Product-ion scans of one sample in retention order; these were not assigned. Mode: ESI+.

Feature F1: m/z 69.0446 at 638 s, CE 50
MZ,relative abundance
69.045,100

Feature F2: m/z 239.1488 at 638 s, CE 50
MZ,relative abundance
228.427,100
127.631,71
126.677,66
78.932,60
125.537,55

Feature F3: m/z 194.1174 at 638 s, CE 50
MZ,relative abundance
135.044,100
194.118,39
58.065,31
110.062,26
126.147,20

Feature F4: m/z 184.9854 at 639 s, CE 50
MZ,relative abundance
47.720,100
153.039,87
55.006,82
82.726,73
79.993,73
79.418,70

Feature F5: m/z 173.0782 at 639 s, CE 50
MZ,relative abundance
161.691,100
67.669,98
84.541,94

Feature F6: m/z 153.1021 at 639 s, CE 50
MZ,relative abundance
52.198,100
42.694,96
47.673,94

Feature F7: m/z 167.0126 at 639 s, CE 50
MZ,relative abundance
121.084,100
139.124,50
72.637,42
86.997,40

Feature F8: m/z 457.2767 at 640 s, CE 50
MZ,relative abundance
457.277,100
380.828,85
422.280,81
87.101,70

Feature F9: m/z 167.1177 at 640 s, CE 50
MZ,relative abundance
121.084,100
46.626,38
134.094,38
52.781,35
72.597,34
51.350,34

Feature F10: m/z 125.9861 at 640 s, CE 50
MZ,relative abundance
46.655,100
75.856,93
50.807,81
50.725,77
40.508,77
121.328,68

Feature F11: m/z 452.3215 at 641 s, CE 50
MZ,relative abundance
89.060,100
96.083,88
131.066,82
203.048,81

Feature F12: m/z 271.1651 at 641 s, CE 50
MZ,relative abundance
228.420,100
268.219,36
72.547,29

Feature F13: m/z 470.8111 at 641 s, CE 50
MZ,relative abundance
228.429,100
228.402,74
276.888,53
254.688,51
59.062,49
54.416,48
71.360,47
62.766,46
117.572,43

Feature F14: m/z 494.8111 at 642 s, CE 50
MZ,relative abundance
228.420,100
107.178,27
76.215,24
332.426,23
181.816,22
235.270,20

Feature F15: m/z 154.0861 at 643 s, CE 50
MZ,relative abundance
72.618,100
109.651,98
60.556,97
56.034,94
68.141,92
73.140,90
73.699,88
66.592,88

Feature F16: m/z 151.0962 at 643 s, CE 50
MZ,relative abundance
112.720,100
53.871,99
47.677,92
91.281,90
43.045,84
40.222,84
71.679,84

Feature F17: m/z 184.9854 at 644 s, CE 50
MZ,relative abundance
48.592,100
44.366,84
50.779,66

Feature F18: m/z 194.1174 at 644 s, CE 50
MZ,relative abundance
135.044,100
194.118,45
58.065,27
48.017,27
76.040,21

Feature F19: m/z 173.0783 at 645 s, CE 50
MZ,relative abundance
97.487,100
108.513,99
90.473,95
83.055,93
94.106,93
64.573,84

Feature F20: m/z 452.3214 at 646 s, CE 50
MZ,relative abundance
228.425,100
89.060,84
155.070,72
52.701,56
172.619,53
94.276,53
142.326,51
94.797,48

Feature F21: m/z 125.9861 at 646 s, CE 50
MZ,relative abundance
100.397,100
56.718,94
63.547,90
90.952,89
43.236,88

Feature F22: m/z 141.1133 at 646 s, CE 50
MZ,relative abundance
141.113,100
72.081,73
96.251,60
78.144,58
94.445,53

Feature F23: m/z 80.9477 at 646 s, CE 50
MZ,relative abundance
54.034,100
51.203,76
74.554,75
41.044,65

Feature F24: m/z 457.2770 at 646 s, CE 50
MZ,relative abundance
457.275,100
50.973,93
96.934,84
131.017,73

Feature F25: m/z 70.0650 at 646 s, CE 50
MZ,relative abundance
70.065,100
68.049,1

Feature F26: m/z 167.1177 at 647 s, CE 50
MZ,relative abundance
121.084,100
167.117,32
44.185,30
40.352,28

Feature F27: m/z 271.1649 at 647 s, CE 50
MZ,relative abundance
255.824,100
63.919,94
215.990,93
168.976,93
213.945,85

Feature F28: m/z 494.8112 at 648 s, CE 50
MZ,relative abundance
228.422,100
152.839,26
169.343,25
158.929,23
78.276,23
96.838,21
292.344,20

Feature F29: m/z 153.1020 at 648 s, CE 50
MZ,relative abundance
42.140,100
43.772,88
95.341,86
153.103,86
63.570,79
76.494,75

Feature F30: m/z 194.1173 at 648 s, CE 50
MZ,relative abundance
135.044,100
58.065,58
194.118,32
107.049,29

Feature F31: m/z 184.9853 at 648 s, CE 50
MZ,relative abundance
46.855,100
64.556,99
42.349,99
144.548,98
47.426,98
94.153,96
91.425,95
120.287,87

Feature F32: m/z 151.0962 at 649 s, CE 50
MZ,relative abundance
75.081,100
44.494,90
59.442,89

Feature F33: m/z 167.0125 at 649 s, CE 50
MZ,relative abundance
121.084,100
107.107,40
55.218,38
150.715,38
98.755,37
58.836,35

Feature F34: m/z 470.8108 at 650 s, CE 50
MZ,relative abundance
228.415,100
58.240,50
143.980,40
154.919,39
216.237,39
76.868,39
162.498,36

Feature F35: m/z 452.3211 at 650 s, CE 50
MZ,relative abundance
228.418,100
89.060,20
376.239,14
65.597,13
213.293,13
56.692,13
60.763,12
151.465,12

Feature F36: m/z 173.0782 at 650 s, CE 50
MZ,relative abundance
83.917,100
87.210,99
92.832,88
62.784,85
50.939,85

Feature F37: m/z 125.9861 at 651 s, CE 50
MZ,relative abundance
71.564,100
56.393,95
87.374,93
55.664,84

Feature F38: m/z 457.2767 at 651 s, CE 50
MZ,relative abundance
228.410,100
228.440,21
61.610,14
68.668,13

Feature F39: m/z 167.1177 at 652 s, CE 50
MZ,relative abundance
121.084,100
55.918,29
40.638,27
116.713,25
43.327,25
41.171,24
81.440,24
57.284,24
52.162,23

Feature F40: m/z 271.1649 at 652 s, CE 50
MZ,relative abundance
228.415,100
70.065,96
76.898,56
238.640,55
189.705,54
75.877,45
180.258,43

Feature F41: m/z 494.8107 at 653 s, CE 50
MZ,relative abundance
359.189,100
159.984,98
68.007,97
54.988,95
62.003,95
314.680,93

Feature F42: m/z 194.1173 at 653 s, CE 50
MZ,relative abundance
135.044,100
194.118,37
58.065,30
67.052,16
54.021,15

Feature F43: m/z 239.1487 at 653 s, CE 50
MZ,relative abundance
228.414,100
56.569,30
53.441,29
120.137,27
54.379,25

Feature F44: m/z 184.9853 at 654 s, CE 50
MZ,relative abundance
89.208,100
56.955,98
125.893,94

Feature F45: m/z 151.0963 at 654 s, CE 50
MZ,relative abundance
67.388,100
45.629,92
119.394,89

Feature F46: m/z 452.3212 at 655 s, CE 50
MZ,relative abundance
228.423,100
89.060,61
155.071,61
100.775,57
90.567,53
83.238,43
106.462,42

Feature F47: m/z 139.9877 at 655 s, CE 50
MZ,relative abundance
116.972,100
70.065,74
51.004,47
123.989,46

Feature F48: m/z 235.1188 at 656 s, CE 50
MZ,relative abundance
235.117,100
110.071,93
188.850,60
73.009,56

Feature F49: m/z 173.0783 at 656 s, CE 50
MZ,relative abundance
70.099,100
129.121,89
41.993,89
46.026,82

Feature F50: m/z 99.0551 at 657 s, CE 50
MZ,relative abundance
99.055,100
73.371,49
77.990,49
75.236,48

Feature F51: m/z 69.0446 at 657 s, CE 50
MZ,relative abundance
69.045,100
40.704,19
61.579,16

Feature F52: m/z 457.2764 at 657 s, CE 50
MZ,relative abundance
228.418,100
140.752,17
177.329,16
332.962,14
116.623,13

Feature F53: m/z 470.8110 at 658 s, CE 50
MZ,relative abundance
228.408,100
172.386,51
104.513,49
62.332,47
74.494,47
143.361,45
207.772,45
162.292,44
183.243,44
51.100,44
118.335,43
66.879,43

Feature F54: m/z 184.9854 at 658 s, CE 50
MZ,relative abundance
165.181,100
59.943,98
94.030,96
50.951,91

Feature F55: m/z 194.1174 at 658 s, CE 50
MZ,relative abundance
135.044,100
194.117,50
58.065,44
107.049,28
169.039,22

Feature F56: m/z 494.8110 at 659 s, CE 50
MZ,relative abundance
283.161,100
107.018,94
102.064,88
172.023,88
340.953,85
143.974,85
352.781,83
69.908,81
211.082,81
219.063,79
105.867,77
81.947,75
115.904,74
64.075,73

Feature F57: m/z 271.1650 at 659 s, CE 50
MZ,relative abundance
228.417,100
67.712,18

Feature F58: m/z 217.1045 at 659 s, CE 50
MZ,relative abundance
72.081,100
146.986,61
63.865,56
88.889,54
138.398,53
134.238,53
81.443,53
59.247,52
55.519,51

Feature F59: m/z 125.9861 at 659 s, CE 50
MZ,relative abundance
47.059,100
107.703,93
44.810,89
118.362,88
80.424,88
48.669,86

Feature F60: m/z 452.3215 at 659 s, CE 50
MZ,relative abundance
89.060,100
155.070,65
211.780,52
401.891,48
328.133,48
259.225,45
141.831,43

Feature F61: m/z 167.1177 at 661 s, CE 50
MZ,relative abundance
121.084,100
167.117,51
139.123,44
56.890,35

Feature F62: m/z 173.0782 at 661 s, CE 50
MZ,relative abundance
94.115,100
62.892,99
62.977,97
42.053,88
111.026,87
126.925,85
56.017,82

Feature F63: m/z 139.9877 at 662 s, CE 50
MZ,relative abundance
116.972,100
89.069,45
48.035,44
68.130,38
43.654,35

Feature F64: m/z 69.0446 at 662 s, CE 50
MZ,relative abundance
69.045,100
58.415,15
66.974,14
44.436,13

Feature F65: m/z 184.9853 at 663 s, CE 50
MZ,relative abundance
102.093,100
132.598,96
58.508,95
138.396,87
42.916,85
151.277,85

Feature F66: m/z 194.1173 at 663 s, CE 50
MZ,relative abundance
135.044,100
194.118,51
107.049,49
58.065,42
167.026,32
119.004,28
84.872,26
78.999,26

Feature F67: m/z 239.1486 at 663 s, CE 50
MZ,relative abundance
89.026,100
67.932,97
189.006,97
180.154,96

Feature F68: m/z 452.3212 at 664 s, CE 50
MZ,relative abundance
89.060,100
98.923,93
102.064,93
65.030,67

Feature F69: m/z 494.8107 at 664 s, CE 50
MZ,relative abundance
228.425,100
434.288,31
138.510,29
107.099,27

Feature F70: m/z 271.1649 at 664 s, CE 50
MZ,relative abundance
228.402,100
228.435,90
70.065,29
69.816,24
56.097,22
58.769,21
102.181,20

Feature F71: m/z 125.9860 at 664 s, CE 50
MZ,relative abundance
91.060,100

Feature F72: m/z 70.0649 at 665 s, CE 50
MZ,relative abundance
70.065,100

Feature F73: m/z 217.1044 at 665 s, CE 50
MZ,relative abundance
72.081,100
70.315,42
168.392,42
95.368,39
77.745,38
80.299,36
80.948,35

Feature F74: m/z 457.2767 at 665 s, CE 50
MZ,relative abundance
228.429,100
228.398,64
208.980,32
184.901,30
77.749,28
310.518,28
201.025,28
57.354,27
148.662,26
58.545,26
50.643,24

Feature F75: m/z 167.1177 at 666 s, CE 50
MZ,relative abundance
121.084,100
68.404,42
75.427,41
65.398,41
57.450,40
136.132,40
162.421,38

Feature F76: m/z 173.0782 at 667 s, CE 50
MZ,relative abundance
154.319,100
40.155,70
88.460,68
122.802,67
40.257,67
44.936,64

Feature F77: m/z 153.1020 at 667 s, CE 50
MZ,relative abundance
153.102,100
56.943,67
47.906,63
124.163,60
62.904,60

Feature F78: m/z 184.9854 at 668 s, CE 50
MZ,relative abundance
73.237,100
41.851,99
94.809,98
76.851,94
49.933,93

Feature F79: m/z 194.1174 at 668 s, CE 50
MZ,relative abundance
135.044,100
58.065,47
107.049,37
194.117,36
123.864,23

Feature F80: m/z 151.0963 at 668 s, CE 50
MZ,relative abundance
109.845,100
54.294,98
44.043,92
41.716,83
42.228,80
71.195,76

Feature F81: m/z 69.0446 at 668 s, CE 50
MZ,relative abundance
69.045,100
51.006,16
62.923,14
40.079,13
55.012,13
41.593,12

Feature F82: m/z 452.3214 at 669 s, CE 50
MZ,relative abundance
228.410,100
335.085,65
228.436,57
57.976,50
163.134,46

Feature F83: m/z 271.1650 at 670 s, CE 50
MZ,relative abundance
228.417,100
70.065,20
63.378,15
62.923,14
87.127,14
84.901,14
94.824,13

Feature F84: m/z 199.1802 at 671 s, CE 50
MZ,relative abundance
140.023,100
94.738,97
60.086,97
167.699,91
58.643,89

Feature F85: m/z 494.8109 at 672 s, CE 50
MZ,relative abundance
228.409,100
147.299,27
157.656,25
188.105,24
110.392,24
61.326,23
67.839,22

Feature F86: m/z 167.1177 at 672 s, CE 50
MZ,relative abundance
121.084,100
105.150,33
148.252,32
94.903,30
85.397,30
46.132,30
79.784,30
65.197,29
116.396,28
91.805,26

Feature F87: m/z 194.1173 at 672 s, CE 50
MZ,relative abundance
135.044,100
194.118,60
58.065,35
94.879,30
179.827,26
179.156,25

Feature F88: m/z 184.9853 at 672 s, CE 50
MZ,relative abundance
82.729,100
106.734,94
171.808,92
131.421,92
147.507,91
176.379,85

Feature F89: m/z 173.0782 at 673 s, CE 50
MZ,relative abundance
59.249,100
93.989,96
148.599,88
56.235,80

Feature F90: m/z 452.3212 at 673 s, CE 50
MZ,relative abundance
364.911,100
214.228,91
372.937,77
155.070,73

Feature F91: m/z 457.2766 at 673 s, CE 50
MZ,relative abundance
457.276,100
61.062,97
69.878,79
134.909,71
297.276,69

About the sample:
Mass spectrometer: Thermo Orbitrap Exploris 240
Run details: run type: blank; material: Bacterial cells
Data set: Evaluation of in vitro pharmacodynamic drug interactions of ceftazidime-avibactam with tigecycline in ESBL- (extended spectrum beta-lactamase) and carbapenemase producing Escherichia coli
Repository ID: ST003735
